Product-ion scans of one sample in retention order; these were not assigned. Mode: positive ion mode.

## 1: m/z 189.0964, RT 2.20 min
m/z, intensità %
68.961, 7
102.021, 9
102.996, 12
105.902, 6
107.053, 10
118.061, 8
119.059, 21
131.061, 10
132.071, 45
132.961, 16
133.068, 7
134.064, 10
135.922, 6
142.909, 9
142.961, 7
143.063, 11
143.090, 7
145.078, 48
146.021, 9
146.076, 9
147.095, 8
147.974, 10
148.970, 8
150.964, 7
151.026, 8
156.069, 9
157.077, 8
158.080, 6
159.093, 100
159.130, 6
160.098, 8
169.015, 8
169.061, 6
171.057, 25
171.092, 7
172.093, 11

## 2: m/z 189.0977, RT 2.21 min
m/z, intensità %
105.073, 6
105.949, 8
108.994, 9
109.062, 7
116.920, 6
118.055, 7
119.039, 7
119.061, 31
120.056, 8
124.950, 7
131.059, 29
132.069, 18
132.092, 7
132.957, 20
133.073, 7
142.952, 8
143.062, 10
144.064, 7
144.090, 7
145.077, 20
146.069, 5
146.086, 13
147.044, 8
150.083, 5
155.032, 6
157.077, 6
158.093, 6
159.091, 100
160.091, 7
161.007, 8
170.092, 7
171.054, 5
171.093, 7
172.058, 8
173.066, 5
183.035, 7

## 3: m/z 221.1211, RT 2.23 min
m/z, intensità %
52.936, 6
98.102, 5
98.975, 8
118.069, 5
124.049, 6
124.999, 5
127.003, 5
130.946, 6
131.061, 9
132.067, 16
133.085, 6
135.033, 6
139.008, 5
139.076, 5
141.027, 5
144.064, 5
145.076, 100
146.078, 8
156.960, 7
159.094, 6
161.100, 6
169.025, 6
173.071, 9
173.105, 9
174.112, 6
175.063, 6
175.089, 5
177.015, 6
182.975, 6
191.049, 7
195.025, 6
196.042, 5
199.081, 5
201.039, 6
201.100, 11

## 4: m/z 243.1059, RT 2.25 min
m/z, intensità %
97.065, 6
98.974, 7
119.059, 100
120.062, 11
123.078, 4
125.057, 10
131.949, 5
145.076, 5
146.086, 4

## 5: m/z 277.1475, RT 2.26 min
m/z, intensità %
98.976, 20
98.993, 8
114.948, 11
132.958, 39
133.075, 32
133.997, 8
136.928, 8
140.987, 7
142.953, 12
145.077, 34
146.077, 15
146.105, 7
147.093, 40
149.964, 12
158.939, 14
159.091, 37
171.093, 12
173.103, 8
173.962, 26
175.091, 14
184.031, 9
184.096, 8
189.039, 9
191.008, 8
194.980, 9
201.052, 18
210.122, 8
211.036, 8
213.141, 28
215.124, 12
231.151, 100
232.150, 23
241.138, 21
259.144, 21
260.144, 9
274.066, 8

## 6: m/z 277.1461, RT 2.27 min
m/z, intensità %
98.974, 14
114.947, 13
125.034, 8
131.949, 17
132.958, 16
133.075, 25
133.960, 7
139.046, 7
142.956, 12
145.077, 41
146.081, 22
147.092, 19
150.970, 10
156.049, 8
159.091, 27
161.102, 7
169.012, 14
171.084, 15
171.112, 8
173.963, 13
174.084, 9
174.992, 9
189.102, 24
189.142, 12
191.973, 12
199.002, 8
199.122, 9
200.072, 8
205.031, 7
213.139, 14
218.941, 9
231.151, 100
232.155, 13
235.105, 9
259.142, 11
265.781, 7

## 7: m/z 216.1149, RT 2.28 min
m/z, intensità %
90.943, 12
98.955, 14
104.056, 14
112.953, 11
114.949, 25
116.997, 11
123.010, 14
131.060, 30
131.950, 17
132.068, 43
132.958, 100
133.078, 24
133.957, 20
134.074, 21
142.952, 54
142.997, 16
145.075, 61
150.970, 41
151.006, 14
157.072, 13
158.085, 13
159.092, 91
159.961, 11
161.075, 11
169.077, 18
171.093, 20
173.106, 46
173.960, 24
184.097, 12
187.123, 12
189.018, 11
191.974, 22
199.086, 12
199.125, 43
200.131, 13
216.118, 11

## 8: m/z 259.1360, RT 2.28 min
m/z, intensità %
98.975, 100
112.979, 13
113.023, 20
116.000, 11
117.077, 11
118.082, 12
119.057, 18
132.069, 18
132.962, 11
140.857, 13
143.993, 11
145.077, 42
146.085, 14
149.969, 10
151.997, 11
155.046, 12
157.012, 11
158.995, 12
159.089, 21
159.996, 12
160.092, 11
170.068, 17
183.033, 16
185.025, 10
186.063, 14
189.102, 11
197.105, 10
198.068, 34
203.122, 19
211.117, 11
214.115, 11
216.120, 10
223.062, 11
240.116, 21
241.137, 28
243.145, 16

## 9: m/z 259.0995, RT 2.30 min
m/z, intensità %
61.937, 15
97.069, 18
98.973, 67
116.987, 19
117.009, 16
119.059, 54
132.072, 32
133.076, 16
139.008, 26
145.075, 100
146.083, 72
150.971, 24
155.975, 18
157.975, 16
159.001, 29
159.096, 16
163.978, 16
170.077, 16
174.093, 20
183.091, 16
185.110, 50
187.067, 16
195.022, 16
198.063, 30
199.126, 26
200.081, 17
201.103, 21
201.136, 84
202.134, 29
203.116, 66
204.052, 16
213.104, 22
241.128, 27
243.114, 18
243.151, 59
244.153, 19

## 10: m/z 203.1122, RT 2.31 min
m/z, intensità %
57.980, 9
76.111, 7
92.049, 8
97.079, 10
98.977, 13
99.079, 7
104.050, 7
108.132, 9
115.021, 9
119.060, 39
119.878, 9
121.901, 7
127.957, 8
131.059, 94
132.068, 77
133.072, 19
141.025, 7
145.010, 13
145.076, 42
146.082, 19
156.070, 7
157.076, 36
157.102, 9
158.082, 28
159.090, 32
159.976, 8
162.000, 8
168.095, 7
169.078, 21
170.088, 10
173.043, 8
173.108, 100
174.103, 18
183.022, 9
185.109, 27
185.147, 14

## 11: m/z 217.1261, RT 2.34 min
m/z, intensità %
91.050, 13
92.925, 13
97.065, 15
98.974, 49
102.973, 17
104.044, 12
114.948, 33
115.953, 17
119.057, 20
121.069, 19
123.076, 14
131.061, 34
132.956, 100
133.073, 13
139.006, 12
141.068, 15
142.953, 27
145.077, 24
146.100, 13
151.963, 14
156.072, 12
158.085, 14
158.937, 13
159.093, 25
169.073, 16
171.091, 25
171.115, 13
174.966, 12
182.083, 16
183.026, 12
183.098, 14
186.068, 15
196.103, 12
197.115, 12
199.126, 65
201.142, 25

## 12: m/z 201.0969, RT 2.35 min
m/z, intensità %
92.049, 11
95.050, 12
96.086, 10
98.974, 76
104.051, 25
106.084, 11
115.055, 11
115.070, 12
116.051, 10
118.050, 14
119.061, 100
120.065, 17
121.088, 10
123.081, 41
124.084, 16
131.061, 71
132.065, 18
133.072, 24
135.080, 17
140.962, 11
145.079, 13
152.972, 15
157.076, 40
158.086, 29
159.091, 31
163.032, 16
163.074, 16
169.004, 10
169.077, 21
170.084, 14
173.107, 31
173.142, 11
176.978, 11
183.092, 16
185.063, 10
185.108, 29

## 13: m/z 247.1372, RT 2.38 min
m/z, intensità %
63.022, 7
97.032, 7
104.048, 7
118.996, 6
122.033, 9
125.096, 7
125.121, 6
125.999, 7
131.060, 70
132.067, 38
133.075, 6
144.059, 7
145.006, 13
145.074, 30
146.070, 6
146.959, 6
147.008, 7
148.931, 7
154.011, 7
157.073, 14
167.920, 6
171.026, 10
171.090, 52
172.098, 13
175.124, 20
176.941, 6
183.088, 14
185.115, 7
186.112, 10
187.123, 100
188.131, 14
189.103, 85
211.126, 8
214.142, 7
229.134, 77
230.141, 15

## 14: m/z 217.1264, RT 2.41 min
m/z, intensità %
89.893, 7
98.975, 8
99.931, 7
114.946, 10
116.996, 8
119.059, 11
123.151, 7
131.063, 22
131.951, 8
132.067, 24
132.957, 40
133.077, 22
133.958, 7
139.076, 8
142.068, 7
142.953, 7
145.077, 25
146.085, 9
147.091, 8
149.957, 8
150.969, 13
155.060, 7
155.973, 10
156.047, 12
156.069, 13
157.074, 22
158.085, 10
167.042, 7
171.094, 28
172.090, 8
172.109, 7
173.983, 9
181.086, 7
199.124, 100
200.129, 11
201.136, 9

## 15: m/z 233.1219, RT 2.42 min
m/z, intensità %
99.047, 16
100.048, 10
109.066, 12
116.925, 10
119.000, 11
129.069, 14
131.971, 10
132.068, 14
132.959, 21
133.076, 42
134.081, 13
142.956, 20
145.077, 79
146.082, 61
147.089, 10
148.092, 11
150.967, 24
157.078, 12
158.058, 11
160.094, 10
170.092, 18
171.094, 42
172.102, 27
173.103, 21
173.957, 12
185.103, 30
187.087, 11
187.123, 100
188.126, 22
189.130, 14
200.126, 10
203.115, 10
215.119, 44
216.123, 36
231.110, 17
233.125, 24

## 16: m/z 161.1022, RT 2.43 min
m/z, intensità %
119.060, 11
130.036, 6
131.060, 32
132.068, 100
133.074, 16
143.061, 8
145.075, 9

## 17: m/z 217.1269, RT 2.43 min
m/z, intensità %
86.870, 12
98.973, 23
107.084, 12
111.984, 18
112.957, 12
114.950, 25
119.059, 12
125.030, 12
125.076, 11
131.059, 42
131.953, 18
132.070, 36
132.958, 59
133.072, 25
133.953, 11
134.022, 12
137.081, 11
141.120, 12
142.954, 17
145.077, 100
146.084, 18
149.963, 24
150.967, 19
152.965, 12
156.070, 11
159.092, 19
168.927, 12
171.091, 39
172.091, 18
180.971, 13
182.085, 20
185.075, 14
188.095, 12
199.124, 66
201.134, 11
215.119, 16

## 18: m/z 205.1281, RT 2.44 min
m/z, intensità %
60.036, 14
104.050, 14
104.952, 14
107.083, 12
111.991, 13
112.993, 19
117.052, 11
119.061, 27
121.005, 20
129.044, 11
131.061, 45
131.961, 14
132.068, 100
133.072, 35
134.082, 12
136.997, 12
140.954, 14
144.014, 13
144.066, 12
145.076, 64
146.021, 13
146.085, 19
148.058, 13
155.037, 13
156.065, 19
158.082, 14
159.087, 16
160.092, 22
163.019, 20
172.106, 11
173.114, 12
177.068, 11
183.024, 13
187.125, 64
188.127, 24
203.122, 17

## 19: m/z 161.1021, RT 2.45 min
m/z, intensità %
57.025, 4
91.054, 4
92.055, 5
102.034, 29
116.049, 6
118.052, 4
120.042, 6
121.047, 5
130.040, 28
131.014, 4
131.061, 44
132.069, 100
133.073, 6
134.078, 4
137.034, 4
143.060, 92
144.064, 17
145.075, 16
145.107, 4

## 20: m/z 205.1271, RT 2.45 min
m/z, intensità %
76.009, 10
91.052, 12
92.049, 18
95.083, 12
102.998, 12
104.041, 10
112.982, 10
119.061, 20
121.009, 14
121.044, 12
131.062, 32
132.069, 64
133.076, 34
134.069, 12
141.035, 14
143.035, 11
145.075, 100
146.033, 10
146.080, 24
149.983, 11
155.020, 11
156.077, 14
158.082, 20
159.093, 28
165.013, 10
167.001, 11
167.058, 11
169.089, 10
170.045, 12
171.091, 11
173.105, 12
174.098, 12
187.123, 50
191.998, 12
203.122, 36
205.128, 24

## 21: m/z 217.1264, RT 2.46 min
m/z, intensità %
61.042, 14
86.084, 14
90.944, 12
95.059, 13
98.973, 42
108.068, 13
108.989, 15
114.943, 35
116.053, 13
116.935, 15
122.975, 13
123.056, 13
129.046, 13
131.060, 21
131.949, 16
132.959, 100
133.078, 19
133.958, 33
142.954, 43
143.952, 12
145.079, 77
146.085, 56
147.091, 18
150.972, 18
157.071, 23
159.093, 73
160.096, 19
169.085, 12
171.095, 36
173.960, 12
174.965, 13
175.084, 12
176.986, 12
191.976, 13
199.122, 23
201.138, 18

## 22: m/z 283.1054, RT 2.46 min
m/z, intensità %
112.086, 4
113.980, 6
119.060, 6
134.090, 5
159.101, 6
184.116, 5
207.077, 5
208.117, 5
209.084, 6
209.110, 11
210.119, 25
213.136, 9
225.139, 100
226.145, 21
237.116, 6

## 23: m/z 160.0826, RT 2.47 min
m/z, intensità %
92.047, 4
98.973, 6
102.032, 25
103.039, 5
116.048, 7
119.060, 5
130.040, 22
131.061, 23
132.068, 50
133.071, 11
143.061, 100
144.064, 11
145.076, 8
146.084, 7

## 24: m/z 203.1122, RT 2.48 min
m/z, intensità %
46.001, 6
59.987, 5
92.044, 5
102.937, 6
102.965, 5
110.866, 5
114.061, 6
119.059, 38
123.085, 5
127.037, 5
129.045, 8
131.059, 56
132.068, 100
133.074, 16
143.058, 10
144.065, 9
145.009, 8
145.076, 47
146.082, 12
149.108, 6
156.067, 7
157.077, 13
158.082, 14
159.092, 10
160.089, 6
161.068, 5
169.081, 7
170.084, 9
171.095, 14
172.101, 7
173.107, 42
174.107, 6
176.067, 5
185.110, 18
186.992, 5
187.124, 75

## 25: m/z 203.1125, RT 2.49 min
m/z, intensità %
92.050, 6
99.086, 4
105.052, 4
118.051, 9
119.060, 100
120.064, 18
130.046, 4
131.060, 37
132.068, 63
133.074, 17
143.062, 6
144.072, 6
145.077, 31
146.082, 8
156.067, 13
157.075, 33
158.084, 31
159.092, 9
169.081, 4
170.081, 6
171.091, 4
173.109, 68
174.112, 8
185.075, 9
185.110, 17
187.125, 42

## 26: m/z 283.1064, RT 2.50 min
m/z, intensità %
98.977, 7
102.963, 8
108.053, 11
121.105, 10
122.105, 9
124.113, 8
129.960, 9
135.056, 21
141.893, 8
142.994, 8
143.070, 8
143.089, 11
150.966, 10
151.042, 9
159.095, 10
162.912, 8
164.051, 10
165.051, 9
173.991, 8
174.973, 8
182.094, 8
185.017, 8
185.047, 7
198.971, 10
201.040, 9
203.028, 10
205.039, 9
208.114, 9
210.118, 10
221.064, 9
225.067, 9
225.140, 100
240.916, 8
241.043, 10
242.063, 9
254.099, 9

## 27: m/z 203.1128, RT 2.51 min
m/z, intensità %
118.054, 5
119.060, 60
120.062, 6
129.041, 5
130.066, 7
131.060, 15
132.068, 24
133.075, 6
142.051, 5
143.062, 5
145.079, 15
156.068, 30
157.076, 86
158.084, 38
159.087, 12
170.084, 5
173.109, 100
174.109, 17
185.072, 39
185.109, 8
186.073, 7
187.127, 4

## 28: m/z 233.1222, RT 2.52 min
m/z, intensità %
114.944, 7
119.061, 18
131.060, 46
132.067, 60
133.077, 26
142.963, 6
144.068, 11
145.076, 100
146.084, 15
147.091, 8
156.070, 16
157.076, 15
158.085, 24
159.092, 16
161.070, 9
169.078, 21
170.083, 29
171.090, 19
172.101, 19
173.075, 7
173.107, 61
174.112, 12
175.089, 7
175.123, 7
183.094, 12
185.109, 66
186.110, 15
187.088, 58
187.127, 12
188.089, 8
202.112, 25
203.119, 75
204.089, 7
204.120, 6
215.123, 23
216.117, 8

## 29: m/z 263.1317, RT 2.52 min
m/z, intensità %
132.070, 8
133.076, 33
145.075, 5
149.107, 14
159.092, 12
185.109, 5
199.125, 10
200.123, 4
217.135, 100
218.137, 10
225.138, 7
245.129, 9

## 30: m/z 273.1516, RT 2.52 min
m/z, intensità %
95.084, 4
99.079, 4
123.079, 8
131.061, 7
132.958, 12
133.076, 100
134.079, 13
141.088, 5
142.953, 4
145.076, 6
147.090, 5
159.096, 6
171.094, 5
173.962, 8
191.973, 9
197.109, 5
215.118, 5
229.136, 5
255.147, 7

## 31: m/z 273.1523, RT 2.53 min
m/z, intensità %
95.090, 4
99.080, 4
132.958, 10
133.076, 100
134.076, 8
142.956, 4
145.076, 13
161.107, 7
173.960, 5
255.149, 8
256.154, 6
257.133, 7

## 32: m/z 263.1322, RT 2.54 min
m/z, intensità %
113.060, 5
131.062, 7
132.067, 13
133.077, 38
145.076, 9
146.080, 5
149.107, 38
150.112, 5
159.092, 19
169.085, 5
171.094, 5
185.106, 11
199.121, 16
200.125, 7
201.099, 4
210.116, 8
217.135, 100
218.139, 15
225.101, 4
225.141, 10
227.119, 5
243.148, 7
245.129, 10

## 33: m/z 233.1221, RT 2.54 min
m/z, intensità %
114.949, 20
130.062, 14
131.060, 67
132.068, 47
132.961, 31
132.979, 16
133.075, 20
140.002, 15
145.079, 74
146.087, 25
147.191, 14
158.080, 25
159.050, 33
159.090, 25
160.068, 21
161.110, 14
167.047, 14
170.083, 30
171.087, 35
172.101, 28
173.108, 48
175.089, 20
175.095, 22
176.088, 26
183.095, 42
185.108, 100
186.025, 16
187.086, 42
187.124, 47
195.097, 14
202.110, 19
203.118, 79
204.085, 14
204.128, 21
207.077, 14
231.186, 14

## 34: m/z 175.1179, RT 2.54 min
m/z, intensità %
48.005, 4
98.977, 6
119.062, 12
131.060, 39
132.068, 100
133.073, 14
145.077, 12
146.077, 9
159.092, 11
173.110, 8

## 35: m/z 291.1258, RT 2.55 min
m/z, intensità %
145.077, 21
146.083, 5
203.119, 100
204.122, 13
231.113, 5

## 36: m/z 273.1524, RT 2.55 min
m/z, intensità %
95.083, 14
111.080, 15
113.084, 11
114.943, 17
119.060, 18
131.059, 25
132.960, 17
133.075, 100
134.079, 17
140.094, 9
142.952, 22
144.958, 10
145.077, 32
149.070, 15
149.963, 10
158.940, 9
159.032, 8
159.086, 15
160.103, 11
161.107, 16
169.025, 9
171.050, 8
173.966, 16
174.965, 8
185.111, 11
190.118, 9
191.975, 15
195.083, 8
211.126, 11
213.062, 10
213.148, 11
226.128, 8
254.086, 8
254.127, 22
255.119, 9
255.152, 22

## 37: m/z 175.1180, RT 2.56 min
m/z, intensità %
98.977, 4
104.046, 9
119.057, 4
131.060, 40
132.068, 100
132.965, 4
133.072, 8
134.959, 4
141.839, 4
143.064, 4
145.077, 23
146.082, 18
147.083, 5
156.977, 4
158.080, 4
159.089, 9
160.109, 5
161.077, 4
173.108, 6

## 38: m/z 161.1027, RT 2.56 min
m/z, intensità %
75.898, 6
88.965, 7
97.858, 6
102.033, 8
104.997, 6
110.977, 5
115.061, 7
119.061, 27
123.010, 8
128.999, 7
130.044, 7
131.061, 56
132.068, 100
133.030, 6
133.072, 12
136.992, 8
143.059, 25
145.076, 11
146.087, 9
155.045, 7
159.092, 6

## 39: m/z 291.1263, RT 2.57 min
m/z, intensità %
145.077, 29
146.083, 8
203.120, 100
204.122, 11
231.114, 5

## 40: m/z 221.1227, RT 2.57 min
m/z, intensità %
92.032, 6
92.046, 8
96.949, 7
98.972, 16
105.054, 6
106.063, 10
108.065, 6
121.083, 6
122.030, 7
131.060, 63
132.070, 24
133.076, 100
134.078, 10
134.108, 8
135.046, 6
135.079, 6
141.089, 7
145.075, 61
146.083, 68
147.092, 52
148.097, 11
156.058, 6
159.092, 23
160.067, 7
168.072, 10
169.078, 8
170.084, 21
173.111, 11
174.114, 15
183.091, 11
184.094, 7
185.106, 34
186.107, 9
196.092, 6
203.120, 48
204.124, 18

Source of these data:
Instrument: impact
Run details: method: injection 10 uL; material: sea spray aerosol; extract: aerosol headspace collection
Project: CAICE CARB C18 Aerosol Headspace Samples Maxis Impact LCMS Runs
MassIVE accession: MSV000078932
